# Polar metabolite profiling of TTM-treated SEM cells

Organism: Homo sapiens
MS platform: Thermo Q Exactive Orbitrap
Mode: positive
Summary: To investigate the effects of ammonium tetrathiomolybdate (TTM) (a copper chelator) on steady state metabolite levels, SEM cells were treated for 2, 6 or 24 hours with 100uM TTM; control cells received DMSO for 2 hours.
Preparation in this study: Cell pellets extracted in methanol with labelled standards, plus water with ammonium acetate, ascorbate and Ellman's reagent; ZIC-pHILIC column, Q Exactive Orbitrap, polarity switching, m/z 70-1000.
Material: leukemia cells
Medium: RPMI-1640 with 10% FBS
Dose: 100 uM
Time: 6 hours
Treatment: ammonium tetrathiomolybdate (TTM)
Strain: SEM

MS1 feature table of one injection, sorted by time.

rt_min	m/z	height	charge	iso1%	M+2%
2.04	224.165	1.3e5	-	-	-
2.05	269.186	3.0e5	-	-	-
2.05	208.170	2.2e5	-	-	-
2.05	198.186	1.5e5	-	-	-
2.05	157.134	1.3e5	-	-	-
2.05	225.197	1.2e5	-	-	-
2.07	244.191	8.8e5	1	13	-
2.07	155.107	2.5e5	-	-	-
2.07	252.160	1.7e5	-	-	-
2.07	181.170	1.6e5	-	-	-
2.07	864.643	1.6e5	-	-	-
2.07	78.286	1.1e5	-	-	-
2.09	388.255	4.4e5	-	-	-
2.09	211.181	4.3e5	-	-	-
2.09	327.202	1.5e5	-	-	-
2.09	285.181	1.5e5	-	-	-
2.09	154.991	1.3e5	-	-	-
2.09	789.546	1.3e5	-	-	-
2.11	344.228	6.9e5	-	-	-
2.11	193.144	3.5e5	-	-	-
2.11	212.165	2.4e5	-	-	-
2.11	236.048	2.1e5	-	-	-
2.11	289.249	2.0e5	-	-	-
2.11	223.154	1.7e5	-	-	-
2.11	868.653	1.6e5	-	-	-
2.11	516.010	1.6e5	-	-	-
2.11	225.160	1.5e5	-	-	-
2.11	706.683	1.4e5	-	-	-
2.11	721.558	1.3e5	-	-	-
2.11	758.601	1.1e5	-	-	-
2.13	125.000	1.2e5	-	-	-
2.13	87.092	1.1e5	-	-	-
2.15	251.176	4.2e5	-	-	-
2.15	135.102	2.9e5	-	-	-
2.15	168.139	2.6e5	-	-	-
2.15	330.125	2.2e5	-	-	-
2.15	427.097	1.9e5	-	-	-
2.15	266.223	1.7e5	-	-	-
2.15	802.633	1.6e5	-	-	-
2.15	365.208	1.5e5	-	-	-
2.15	628.539	1.3e5	-	-	-
2.17	774.542	1.3e5	-	-	-
2.19	300.202	8.9e5	-	-	-
2.19	283.176	6.3e5	-	-	-
2.19	310.250	2.6e5	-	-	-
2.21	570.459	1.5e5	-	-	-
2.21	707.597	1.2e5	-	-	-
2.23	222.032	5.5e5	-	-	-
2.23	91.054	2.2e5	-	-	-
2.23	237.160	1.6e5	-	-	-
2.23	209.139	1.0e5	-	-	-
2.25	445.053	4.5e5	-	-	-
2.25	503.107	2.2e5	-	-	-
2.25	224.029	1.9e5	-	-	-
2.25	226.160	1.5e5	-	-	-
2.25	167.107	1.5e5	-	-	-
2.25	596.574	1.4e5	-	-	-
2.25	142.123	1.3e5	-	-	-
2.25	119.090	1.2e5	-	-	-
2.27	256.176	6.5e5	-	-	-
2.27	302.197	4.1e5	-	-	-
2.27	174.149	2.5e5	-	-	-
2.27	542.122	1.7e5	-	-	-
2.27	732.585	1.5e5	-	-	-
2.27	797.589	1.5e5	-	-	-
2.29	336.065	3.0e5	-	-	-
2.29	284.207	2.0e5	-	-	-
2.29	332.352	1.8e5	-	-	-
2.29	326.245	1.4e5	-	-	-
2.29	365.010	1.3e5	-	-	-
2.29	793.595	1.2e5	-	-	-
2.29	749.586	1.2e5	-	-	-
2.31	319.285	1.2e5	-	-	-
2.31	270.218	1.2e5	-	-	-
2.31	166.050	1.1e5	-	-	-
2.32	154.050	8.0e5	-	-	-
2.32	198.150	2.7e5	-	-	-
2.32	369.239	1.4e5	-	-	-
2.32	205.087	1.3e5	-	-	-
2.32	194.085	1.2e5	-	-	-
2.32	308.280	1.2e5	-	-	-
2.32	125.096	1.2e5	-	-	-
2.32	152.035	9.8e4	-	-	-
2.32	214.144	9.6e4	-	-	-
2.34	180.102	1.8e5	-	-	-
2.34	378.988	1.5e5	-	-	-
2.34	183.150	1.4e5	-	-	-
2.34	281.197	1.1e5	-	-	-
2.34	128.144	1.1e5	-	-	-
2.34	537.168	1.1e5	-	-	-
2.36	202.054	3.7e5	-	-	-
2.36	146.981	2.3e5	-	-	-
2.36	468.976	1.9e5	-	-	-
2.36	446.994	1.8e5	-	-	-
2.36	267.171	1.7e5	-	-	-
2.36	369.352	1.6e5	-	-	-
2.36	214.181	1.3e5	-	-	-
2.36	356.015	1.2e5	-	-	-
2.38	212.150	2.9e5	-	-	-
2.38	154.991	2.2e5	-	-	-
